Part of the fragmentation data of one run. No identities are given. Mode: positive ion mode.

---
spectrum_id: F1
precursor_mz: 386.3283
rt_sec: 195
x: [104.0155, 113.9806, 147.0740, 147.9929, 173.0229, 175.1414, 201.1199, 227.1550, 228.1208, 235.1790, 237.0865, 271.0946, 291.0182, 295.1935, 305.1061, 348.1989, 363.0772, 367.1492, 369.0954, 371.0914, 384.2746, 386.3300]
rel: [85, 65, 91, 81, 62, 65, 111, 88, 81, 68, 75, 81, 65, 91, 107, 68, 62, 72, 72, 98, 75, 999]

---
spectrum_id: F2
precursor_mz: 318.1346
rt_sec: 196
x: [115.0521, 150.0610, 171.0470, 201.0533, 202.0575, 318.1323]
rel: [52, 58, 86, 999, 228, 237]

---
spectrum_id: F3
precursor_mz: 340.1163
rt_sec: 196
x: [139.0733, 163.0762, 194.1844, 215.1052, 216.9776, 223.1475, 266.0967, 267.1783, 282.1057, 287.0291, 292.9223, 296.1139, 309.0417, 311.1448, 315.2005, 321.1588, 323.1282, 326.0595, 338.1086, 338.2016, 338.2442, 340.1172]
rel: [51, 59, 72, 64, 46, 48, 43, 72, 78, 72, 54, 56, 51, 64, 48, 43, 46, 43, 999, 70, 43, 209]

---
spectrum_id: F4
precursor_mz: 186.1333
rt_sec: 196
x: [75.0235, 78.9979, 84.9536, 88.9454, 109.0441, 121.9471, 127.0900, 135.9450, 141.9473, 142.1215, 144.9829, 145.1031, 147.0824, 150.1362, 161.0979, 162.9929, 163.1116, 163.1456, 164.8786, 174.0719, 181.1256, 186.1295]
rel: [75, 50, 78, 61, 55, 83, 75, 78, 55, 55, 55, 283, 50, 50, 133, 64, 999, 61, 50, 80, 147, 105]

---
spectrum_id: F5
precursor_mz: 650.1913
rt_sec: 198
x: [336.0785, 337.1051, 338.1084, 553.1520]
rel: [318, 999, 198, 42]

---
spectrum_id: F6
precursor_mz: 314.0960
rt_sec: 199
x: [85.0245, 135.1158, 136.0773, 144.1004, 149.0573, 153.1265, 157.0484, 166.0307, 181.0414, 213.1019, 238.0954, 241.1004, 255.1133, 255.1598, 256.1173, 256.1637, 266.0947, 280.1135, 281.1175, 282.1214, 299.0709, 314.0962]
rel: [19, 7, 8, 8, 37, 13, 9, 8, 9, 9, 6, 12, 35, 35, 27, 11, 16, 13, 46, 17, 13, 999]

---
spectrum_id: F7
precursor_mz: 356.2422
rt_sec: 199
x: [135.1141, 153.1239, 161.0534, 161.1326, 179.1541, 199.0193, 232.1116, 232.1302, 232.9900, 233.1272, 236.0663, 238.0951, 245.1538, 247.1677, 248.8634, 255.3062, 260.0571, 283.0962, 285.9302, 308.6670, 328.3022, 356.2453]
rel: [115, 119, 41, 34, 39, 34, 47, 61, 49, 58, 42, 34, 36, 46, 34, 54, 58, 46, 37, 49, 34, 999]

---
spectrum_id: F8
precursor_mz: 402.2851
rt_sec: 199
x: [125.0970, 126.0186, 133.9670, 137.1353, 153.1619, 155.1428, 162.0509, 179.1023, 200.1731, 220.1308, 227.1046, 241.1825, 253.9946, 260.0050, 307.1822, 322.1332, 325.9852, 343.2165, 359.0200, 359.3606, 370.0937, 402.2868]
rel: [71, 56, 56, 54, 59, 216, 66, 71, 52, 49, 59, 49, 54, 76, 52, 49, 69, 64, 52, 54, 56, 999]

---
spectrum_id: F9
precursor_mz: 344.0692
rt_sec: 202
x: [85.0222, 101.0716, 163.0694, 197.1476, 219.1170, 221.0067, 229.0477, 232.0606, 258.0620, 268.1227, 283.1048, 285.1127, 294.0339, 301.0876, 309.0606, 311.0321, 326.0280, 326.0635, 327.0617, 342.0943, 342.2711, 344.0699]
rel: [70, 61, 48, 48, 72, 57, 53, 53, 55, 57, 50, 55, 50, 53, 48, 48, 50, 287, 66, 101, 99, 999]

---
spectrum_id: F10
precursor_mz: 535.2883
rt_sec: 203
x: [157.0026, 171.0977, 195.9566, 258.2287, 259.2437, 283.1312, 287.1250, 288.1375, 297.1783, 343.1877, 346.0659, 359.2544, 360.2565, 361.2689, 365.2057, 372.1462, 402.2173, 421.1952, 444.1122, 497.0804, 533.2485, 535.2936]
rel: [114, 121, 107, 90, 114, 142, 180, 86, 111, 187, 107, 854, 149, 121, 118, 90, 90, 90, 104, 114, 93, 999]

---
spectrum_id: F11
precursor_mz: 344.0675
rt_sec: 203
x: [163.0754, 166.0182, 189.1236, 204.1060, 237.1621, 258.0678, 271.1801, 274.1418, 280.0546, 290.1865, 293.0779, 309.0631, 312.1332, 319.0948, 326.0618, 327.0660, 328.0525, 342.0249, 342.0918, 342.1713, 342.2648, 344.0696]
rel: [123, 84, 64, 64, 67, 73, 95, 70, 123, 64, 126, 62, 62, 81, 327, 162, 90, 64, 126, 76, 59, 999]

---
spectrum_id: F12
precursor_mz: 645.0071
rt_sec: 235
x: [133.0868, 159.0090, 223.0061, 230.9371, 248.8553, 321.1401, 330.8932, 337.1068, 359.0262, 388.9742, 391.0175, 417.0346, 428.8361, 456.8785, 479.1133, 502.9075, 527.0161, 549.0816, 567.9520, 581.1952, 601.3517, 642.0541]
rel: [640, 819, 563, 666, 487, 615, 589, 999, 436, 436, 563, 794, 563, 512, 691, 436, 640, 640, 487, 640, 717, 487]

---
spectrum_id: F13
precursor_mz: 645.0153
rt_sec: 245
x: [227.0440, 232.9512, 237.1112, 337.1143, 349.0940, 386.7436, 412.9173, 439.8395, 513.4418, 520.9547, 529.7043, 543.4478, 548.8770, 566.9233, 578.9879, 580.0189, 585.1080, 586.4721, 603.0367, 607.3209, 633.9387, 642.8777]
rel: [870, 741, 644, 709, 516, 644, 709, 773, 677, 580, 580, 677, 548, 548, 612, 999, 967, 677, 902, 516, 870, 548]

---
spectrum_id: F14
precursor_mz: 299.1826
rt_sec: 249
x: [75.0376, 120.0680, 163.0053, 238.0771, 263.9833, 264.2030, 274.9127, 283.0978, 297.2386, 299.1847]
rel: [72, 38, 56, 49, 52, 56, 45, 60, 63, 999]

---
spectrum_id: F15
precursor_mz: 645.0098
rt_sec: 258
x: [205.0492, 218.9491, 253.0663, 300.9112, 328.9297, 337.1014, 358.0356, 374.7972, 397.3863, 454.8631, 490.0140, 529.0572, 541.1137, 542.9131, 562.4014, 573.9636, 584.2162, 588.8903, 626.0410, 629.1696, 634.0894, 640.2109]
rel: [575, 575, 999, 575, 878, 606, 696, 545, 666, 606, 939, 515, 606, 545, 726, 726, 545, 787, 787, 575, 848, 726]

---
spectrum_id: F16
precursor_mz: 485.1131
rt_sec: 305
x: [82.9404, 142.9377, 211.0920, 223.0619, 248.0037, 299.0591, 301.0579, 307.0168, 316.9464, 326.9095, 357.0663, 366.1252, 367.8195, 369.2745, 373.2208, 374.1552, 429.1567, 449.1119, 476.8151, 482.2843, 482.5095, 485.1163]
rel: [34, 46, 54, 34, 31, 35, 29, 39, 35, 35, 31, 35, 28, 28, 35, 31, 31, 32, 37, 43, 31, 999]

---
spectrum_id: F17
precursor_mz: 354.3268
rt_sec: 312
x: [77.0036, 95.0130, 107.0489, 117.0693, 131.0864, 132.0866, 135.0845, 147.0824, 310.3084, 313.2940, 314.2964, 331.3029, 332.3049, 333.3057, 338.3392, 349.3179]
rel: [85, 43, 62, 101, 99, 41, 58, 148, 49, 375, 105, 999, 337, 72, 40, 59]

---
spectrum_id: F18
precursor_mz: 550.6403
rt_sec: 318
x: [165.1244, 221.1176, 265.0032, 299.1980, 299.8766, 423.2467, 433.7582, 467.7128, 477.6540, 509.1385, 530.1048, 547.1203, 548.0559]
rel: [789, 552, 473, 999, 500, 526, 552, 421, 763, 447, 421, 500, 526]

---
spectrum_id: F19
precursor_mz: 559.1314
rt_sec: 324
x: [223.0660, 224.0664, 225.0503, 228.0449, 282.0501, 285.0121, 297.0721, 299.0825, 301.0730, 355.0717, 356.0692, 357.0779, 371.1034, 372.1105, 373.1000, 373.1655, 374.0842, 375.0875, 391.2578, 432.0735, 447.1157, 559.1318]
rel: [36, 27, 24, 18, 17, 21, 19, 47, 23, 18, 25, 56, 29, 35, 75, 17, 20, 23, 17, 21, 21, 999]

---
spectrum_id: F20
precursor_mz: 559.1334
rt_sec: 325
x: [207.0361, 223.0639, 224.0623, 227.0656, 279.9306, 299.0730, 300.0569, 301.0620, 316.9767, 337.1053, 355.0661, 356.0666, 357.0684, 358.0725, 358.7423, 372.0978, 373.1034, 374.1085, 470.9641, 503.3210, 556.7599, 559.1299]
rel: [27, 31, 30, 47, 21, 25, 34, 45, 16, 24, 33, 17, 69, 17, 18, 36, 72, 48, 19, 18, 21, 999]

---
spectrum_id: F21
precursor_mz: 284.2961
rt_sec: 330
x: [131.1297, 138.0623, 139.1119, 145.9623, 174.9555, 220.8670, 233.9010, 235.8946, 238.8689, 243.8827, 244.8706, 246.8859, 247.2363, 251.9100, 253.9062, 261.8983, 263.8995, 268.2632, 284.2962]
rel: [40, 33, 40, 32, 33, 42, 68, 51, 33, 90, 32, 63, 32, 28, 40, 118, 30, 37, 999]

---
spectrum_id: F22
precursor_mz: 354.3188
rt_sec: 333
x: [75.0190, 77.0029, 79.0210, 95.0095, 103.0564, 111.1101, 113.1352, 117.0793, 121.0626, 129.0703, 131.0860, 135.0818, 147.0803, 229.2011, 244.2113, 284.0944, 313.2905, 326.9196, 328.8455, 331.3021, 332.3152, 354.3236]
rel: [81, 65, 71, 75, 68, 81, 88, 65, 94, 71, 71, 88, 75, 65, 78, 78, 246, 71, 78, 999, 84, 460]

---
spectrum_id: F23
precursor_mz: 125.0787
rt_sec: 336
x: [83.0585, 115.9617, 116.9719, 125.0793]
rel: [125, 400, 158, 999]

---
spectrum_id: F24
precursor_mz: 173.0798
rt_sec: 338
x: [133.9044, 133.9301, 148.9668, 154.9244, 173.0791]
rel: [96, 129, 63, 50, 999]

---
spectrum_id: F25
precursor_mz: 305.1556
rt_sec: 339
x: [169.9498, 184.8858, 240.1991, 252.9030, 253.8967, 280.9135, 281.9025, 282.8938, 286.0224, 298.8972, 305.1559]
rel: [58, 55, 55, 98, 69, 115, 98, 113, 66, 52, 999]

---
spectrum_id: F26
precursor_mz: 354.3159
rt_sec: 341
x: [76.0253, 76.9999, 89.0269, 99.0583, 101.0527, 107.0508, 113.0222, 117.0714, 131.0926, 149.0649, 149.0991, 153.1049, 175.1384, 295.2802, 309.1786, 313.2941, 314.2904, 316.1318, 331.3015, 331.9060, 332.3016, 354.3171]
rel: [76, 79, 85, 112, 94, 73, 91, 134, 70, 97, 70, 73, 88, 88, 88, 522, 149, 79, 999, 73, 413, 659]

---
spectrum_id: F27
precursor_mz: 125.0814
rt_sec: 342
x: [115.9602, 123.0868, 125.0808]
rel: [452, 179, 999]

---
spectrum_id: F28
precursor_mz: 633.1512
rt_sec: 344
x: [223.0603, 225.0530, 266.1321, 267.9998, 299.0695, 337.1039, 355.0738, 357.0714, 358.0642, 359.0139, 371.1011, 372.1013, 373.0989, 374.1046, 391.1699, 431.0775, 445.1215, 446.1440, 447.1124, 448.1140, 475.2018, 633.1519]
rel: [118, 39, 26, 25, 24, 36, 65, 64, 53, 38, 93, 108, 241, 75, 32, 45, 27, 36, 43, 32, 34, 999]

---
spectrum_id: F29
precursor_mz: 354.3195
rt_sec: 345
x: [75.0212, 79.0164, 95.0173, 97.0983, 109.0233, 117.0672, 121.0658, 131.0905, 133.9703, 147.0827, 295.2804, 296.2773, 310.3108, 313.2944, 313.7184, 324.3311, 330.8617, 331.2141, 331.3037, 332.3069, 349.3145, 354.3184]
rel: [98, 117, 49, 47, 51, 119, 66, 80, 59, 59, 189, 53, 72, 558, 49, 51, 53, 59, 999, 256, 164, 693]

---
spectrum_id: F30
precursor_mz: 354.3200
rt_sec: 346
x: [76.9828, 95.0123, 113.0731, 117.0650, 129.0741, 131.0877, 137.0874, 139.1504, 147.0856, 159.1174, 173.1366, 183.8679, 194.0948, 276.9151, 283.1141, 295.2822, 303.2755, 313.2908, 331.3037, 332.3070, 352.2941, 354.3198]
rel: [87, 261, 128, 125, 190, 81, 87, 84, 84, 121, 93, 78, 100, 103, 78, 209, 106, 296, 999, 168, 78, 644]

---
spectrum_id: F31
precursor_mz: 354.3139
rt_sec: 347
x: [93.0302, 95.0118, 112.1187, 121.0654, 125.1255, 135.0854, 145.0984, 181.0847, 195.1422, 205.1185, 267.0831, 267.1404, 274.2440, 279.2418, 313.2936, 328.9252, 330.8877, 331.3034, 332.3040, 333.3098, 337.3202, 349.3158]
rel: [50, 175, 60, 46, 56, 52, 52, 52, 54, 54, 46, 48, 48, 69, 314, 46, 52, 999, 291, 54, 62, 104]

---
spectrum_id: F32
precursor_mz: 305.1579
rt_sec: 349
x: [115.9587, 137.0691, 204.1415, 212.2356, 217.1366, 232.8859, 236.8852, 248.9808, 249.1124, 259.2410, 260.8837, 262.9143, 280.9003, 283.8992, 300.9074, 303.1687, 305.1572]
rel: [49, 39, 37, 74, 42, 76, 42, 49, 72, 39, 70, 58, 127, 37, 44, 83, 999]

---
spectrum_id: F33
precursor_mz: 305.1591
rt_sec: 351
x: [226.9506, 240.8755, 241.8797, 263.8899, 270.9220, 300.9025, 303.1147, 303.1463, 305.1577]
rel: [69, 45, 42, 49, 40, 49, 47, 49, 999]

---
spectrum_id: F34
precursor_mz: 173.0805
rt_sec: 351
x: [134.1484, 152.0088, 169.9506]
rel: [340, 999, 489]

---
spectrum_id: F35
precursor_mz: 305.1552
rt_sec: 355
x: [80.9440, 88.0360, 152.9789, 184.8875, 209.9006, 218.9138, 244.8892, 252.9068, 253.8852, 270.9041, 280.8373, 280.9069, 282.8867, 282.9305, 303.1373, 305.1576]
rel: [74, 45, 68, 50, 45, 82, 53, 84, 55, 87, 50, 105, 76, 45, 166, 999]

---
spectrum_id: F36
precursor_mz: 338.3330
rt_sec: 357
x: [81.0674, 85.0946, 86.0567, 114.0865, 119.9543, 121.1022, 128.1063, 153.1226, 163.1440, 176.0523, 177.1601, 195.1742, 196.8694, 198.1870, 248.2511, 256.9010, 268.2622, 280.1936, 299.1456, 313.8618, 315.8677, 321.3272]
rel: [393, 590, 491, 377, 426, 704, 410, 410, 344, 410, 475, 491, 540, 999, 557, 344, 508, 704, 328, 573, 279, 393]

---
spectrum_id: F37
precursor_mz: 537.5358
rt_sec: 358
x: [281.2989, 282.2810, 283.2858, 299.3069, 300.3108, 360.9124, 475.3005, 489.8077, 507.8164, 537.5379]
rel: [158, 532, 106, 438, 155, 23, 22, 75, 37, 999]

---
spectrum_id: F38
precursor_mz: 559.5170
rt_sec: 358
x: [116.9593, 125.0897, 169.1009, 171.0595, 175.1118, 187.9330, 243.8834, 269.0580, 293.1772, 293.8002, 379.2778, 395.7981, 411.0345, 414.1738, 420.8440, 455.4601, 474.7047, 514.1993, 515.2214, 521.1702, 559.5227]
rel: [45, 46, 41, 33, 27, 31, 27, 27, 36, 36, 40, 40, 35, 27, 33, 27, 31, 30, 38, 30, 999]

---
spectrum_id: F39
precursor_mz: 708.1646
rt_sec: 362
x: [149.0404, 208.9141, 225.0614, 226.0490, 252.9035, 299.0754, 301.0540, 355.0677, 356.0707, 357.0694, 358.0687, 360.9950, 372.0910, 375.0771, 383.7647, 430.0894, 431.0806, 446.1441, 447.1211, 448.1181, 497.0222, 708.1677]
rel: [121, 96, 107, 121, 107, 134, 100, 162, 141, 124, 100, 110, 114, 186, 138, 103, 127, 103, 158, 107, 100, 999]

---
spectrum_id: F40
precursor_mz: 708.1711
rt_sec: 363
x: [83.0098, 167.0547, 199.0931, 216.0894, 223.0593, 297.0698, 300.0586, 345.0049, 356.0609, 357.0648, 357.1133, 358.0924, 361.0307, 372.1034, 373.1041, 374.1051, 430.0971, 431.0830, 447.1224, 448.1123, 451.1302, 708.1708]
rel: [20, 20, 28, 23, 42, 20, 31, 24, 32, 53, 24, 26, 22, 93, 52, 33, 21, 30, 50, 71, 24, 999]

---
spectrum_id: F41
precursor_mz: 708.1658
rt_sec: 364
x: [89.0527, 190.9021, 208.0386, 208.9137, 241.1646, 282.0612, 283.0471, 300.0531, 301.0590, 337.1009, 346.0652, 355.0661, 357.0694, 358.0669, 372.1106, 373.0979, 440.1259, 441.3282, 485.0937, 505.8350, 599.7751, 708.1698]
rel: [53, 45, 53, 69, 51, 74, 60, 62, 74, 51, 47, 54, 161, 172, 63, 140, 51, 56, 69, 63, 54, 999]

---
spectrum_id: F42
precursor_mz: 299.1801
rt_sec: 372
x: [99.0792, 128.0432, 151.0912, 228.1603, 240.0051, 240.8866, 265.9261, 270.1011]
rel: [533, 999, 799, 899, 633, 999, 899, 533]

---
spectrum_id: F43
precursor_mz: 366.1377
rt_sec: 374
x: [110.0979, 141.0218, 193.0704, 195.1518, 202.1087, 213.9088, 242.8450, 255.2425, 284.2911, 293.1330, 295.1541, 318.8779, 364.3477, 366.1414]
rel: [234, 148, 265, 242, 164, 195, 187, 156, 164, 125, 164, 172, 203, 999]

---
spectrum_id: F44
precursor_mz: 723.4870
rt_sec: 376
x: [231.9790, 276.9169, 289.0230, 299.8633, 341.2870, 363.1195, 380.1840, 430.7104, 495.2766, 536.0349, 551.3358, 552.3233, 554.3305, 607.3906, 608.3972, 609.3954, 620.9664, 663.4537, 664.4561, 665.4487, 685.4393, 686.4345]
rel: [71, 74, 65, 116, 68, 65, 99, 68, 139, 65, 224, 108, 74, 393, 260, 99, 76, 999, 441, 110, 167, 108]

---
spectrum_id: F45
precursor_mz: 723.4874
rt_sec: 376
x: [133.9740, 288.1476, 307.1022, 327.0812, 373.1007, 439.2063, 495.2586, 496.2615, 551.3268, 552.3249, 596.9682, 607.3910, 608.4006, 609.3931, 663.4547, 664.4557, 665.4514, 666.4517, 685.4297, 685.4771, 686.4870, 688.2867]
rel: [54, 64, 51, 52, 49, 91, 218, 68, 282, 150, 51, 544, 204, 52, 999, 422, 173, 57, 461, 86, 72, 47]

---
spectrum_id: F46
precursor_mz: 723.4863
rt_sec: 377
x: [327.0758, 383.1433, 439.1990, 495.2643, 496.2719, 551.3317, 552.3286, 607.3936, 608.3961, 609.4065, 663.4529, 664.4594, 665.4584, 685.3734, 685.4364, 686.4618]
rel: [50, 66, 134, 165, 119, 325, 204, 609, 119, 69, 999, 607, 84, 44, 347, 75]

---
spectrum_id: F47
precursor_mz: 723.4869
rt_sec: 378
x: [439.2046, 495.2681, 496.2700, 551.3290, 607.3951, 608.3939, 663.4548, 664.4590, 665.4631, 685.4339, 686.4436]
rel: [92, 218, 74, 235, 358, 174, 999, 489, 105, 296, 104]

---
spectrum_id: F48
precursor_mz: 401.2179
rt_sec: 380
x: [101.0953, 117.9589, 163.0723, 171.1365, 219.0195, 265.1886, 337.9977, 344.8893, 347.9926, 352.6779, 353.1852, 358.0522, 360.1938, 368.0019, 369.0023, 369.9996, 373.1810, 378.0022, 386.9944, 387.9939, 390.7022, 399.3082]
rel: [82, 94, 207, 104, 97, 94, 107, 116, 85, 999, 210, 85, 267, 223, 182, 113, 82, 368, 107, 94, 141, 151]

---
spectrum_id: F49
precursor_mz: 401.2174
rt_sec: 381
x: [83.0445, 115.9600, 238.9130, 262.0486, 281.0752, 325.6582, 331.9481, 352.6775, 353.1824, 353.6725, 354.1832, 361.2077, 361.6891, 367.0000, 368.7304, 377.0036, 378.0044, 379.9928, 387.0059, 389.7020, 390.2208, 390.6942]
rel: [83, 113, 89, 126, 91, 89, 105, 999, 287, 333, 279, 215, 148, 83, 83, 86, 532, 110, 110, 185, 115, 89]

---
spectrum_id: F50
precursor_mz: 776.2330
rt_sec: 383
x: [167.0540, 223.0617, 224.0633, 225.0433, 281.0496, 297.0735, 298.0851, 299.0708, 300.0464, 355.0712, 356.0696, 359.0300, 371.1021, 372.1008, 372.1380, 373.1048, 429.0876, 445.1181, 446.1209, 447.1150, 503.1156, 663.4490]
rel: [283, 455, 152, 201, 169, 165, 179, 385, 157, 784, 520, 317, 999, 317, 123, 305, 278, 368, 230, 126, 152, 123]

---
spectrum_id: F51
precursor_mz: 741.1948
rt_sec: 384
x: [149.0447, 167.0563, 221.0837, 225.0428, 239.0921, 281.0518, 283.0485, 299.0637, 300.0612, 301.0595, 344.9809, 355.0699, 356.0698, 359.0283, 415.0336, 416.0321, 429.0882, 430.0919, 503.1094, 504.1103, 505.1112, 506.1021]
rel: [170, 88, 95, 191, 199, 165, 61, 999, 182, 127, 67, 216, 146, 338, 180, 74, 446, 237, 532, 313, 175, 71]

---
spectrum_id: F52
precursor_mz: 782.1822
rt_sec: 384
x: [149.0432, 224.0604, 225.0557, 227.0395, 285.0172, 297.0764, 298.0872, 299.0614, 301.0622, 355.0714, 356.0660, 357.0647, 358.0665, 359.0281, 361.0301, 371.0991, 372.1060, 373.1074, 429.0956, 430.0883, 447.1255, 782.1918]
rel: [131, 124, 114, 118, 155, 141, 138, 141, 145, 225, 219, 340, 151, 178, 165, 444, 377, 303, 192, 131, 192, 999]

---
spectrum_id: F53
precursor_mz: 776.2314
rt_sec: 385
x: [223.0618, 224.0645, 225.0407, 226.0461, 285.0103, 297.0825, 299.0626, 300.0633, 341.0279, 355.0720, 356.0740, 357.0757, 371.1018, 372.1011, 373.1040, 415.0330, 429.0950, 430.0906, 431.0846, 445.1203, 446.1189, 503.1135]
rel: [281, 130, 143, 88, 243, 255, 257, 202, 98, 667, 306, 102, 999, 379, 179, 112, 200, 104, 110, 538, 361, 157]

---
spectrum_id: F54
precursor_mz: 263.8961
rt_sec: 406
x: [176.9872, 177.9882, 191.9795, 210.8800, 211.8990, 236.8777, 239.8719, 240.8605, 244.8710, 250.8866, 251.9114, 262.1355]
rel: [57, 64, 81, 64, 71, 57, 74, 115, 105, 61, 54, 999]

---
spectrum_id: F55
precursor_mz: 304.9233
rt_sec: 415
x: [191.8855, 218.8971, 234.8932, 236.9108, 239.8994, 244.8855, 245.8812, 250.8872, 252.9033, 253.9030, 254.9037, 262.8851, 263.8898, 264.8872, 272.9158, 280.9018, 281.9031, 282.8949, 298.9122, 299.9119, 300.8796, 303.1419]
rel: [294, 161, 278, 209, 129, 193, 165, 193, 523, 229, 197, 395, 165, 129, 185, 999, 254, 745, 395, 157, 125, 274]

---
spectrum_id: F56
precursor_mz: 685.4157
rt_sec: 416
x: [113.0546, 152.9955, 217.1094, 320.9127, 338.1171, 457.1853, 458.2002, 490.9764, 513.2532, 514.2020, 514.2576, 518.2387, 533.0858, 569.3165, 570.3207, 586.8414, 625.3817, 626.2929, 626.3834, 647.3475, 648.9391, 660.0483]
rel: [69, 69, 82, 79, 63, 141, 63, 69, 261, 69, 69, 75, 88, 361, 207, 85, 999, 97, 682, 129, 85, 66]

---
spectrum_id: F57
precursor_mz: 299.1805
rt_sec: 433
x: [111.1129, 133.0829, 151.1123, 151.9341, 175.9561, 192.9965, 198.0168, 204.9763, 212.1095, 215.0107, 228.0913, 237.9570, 239.1428, 239.8540, 253.1858, 255.1568, 257.0191, 258.8997, 265.1763, 283.1734, 297.2616, 299.1837]
rel: [54, 104, 63, 54, 43, 46, 41, 39, 39, 50, 69, 59, 50, 52, 39, 54, 43, 61, 41, 217, 52, 999]

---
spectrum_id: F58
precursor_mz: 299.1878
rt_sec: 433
x: [90.0586, 133.0786, 151.0916, 195.1216, 200.8697, 209.1511, 221.2222, 233.9013, 233.9944, 236.0444, 239.1486, 242.1130, 243.8947, 247.1348, 253.1089, 253.1758, 254.1783, 258.9367, 259.1889, 278.9060, 283.1713, 297.2133]
rel: [219, 753, 329, 342, 260, 274, 301, 260, 329, 315, 794, 424, 315, 274, 342, 233, 369, 219, 260, 411, 999, 219]

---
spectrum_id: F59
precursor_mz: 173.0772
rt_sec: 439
x: [133.9259, 135.9283, 136.9624, 151.9422, 159.9318, 169.9495, 173.0780]
rel: [121, 51, 123, 262, 59, 56, 999]

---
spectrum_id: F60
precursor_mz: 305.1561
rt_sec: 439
x: [123.0755, 157.0019, 162.0156, 167.9858, 169.0912, 180.9968, 194.8805, 209.8992, 213.9113, 216.8835, 227.8612, 234.8940, 250.8896, 252.9033, 262.8893, 264.8792, 268.8853, 280.9009, 281.9000, 282.8955, 298.9180, 305.1582]
rel: [29, 31, 36, 44, 48, 40, 56, 79, 38, 45, 34, 50, 31, 73, 75, 41, 30, 344, 94, 142, 80, 999]

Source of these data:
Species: Homo sapiens
Mass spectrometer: maXis
Clinical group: healthy
Material: urine
Project: DrugMetabolism
Tags: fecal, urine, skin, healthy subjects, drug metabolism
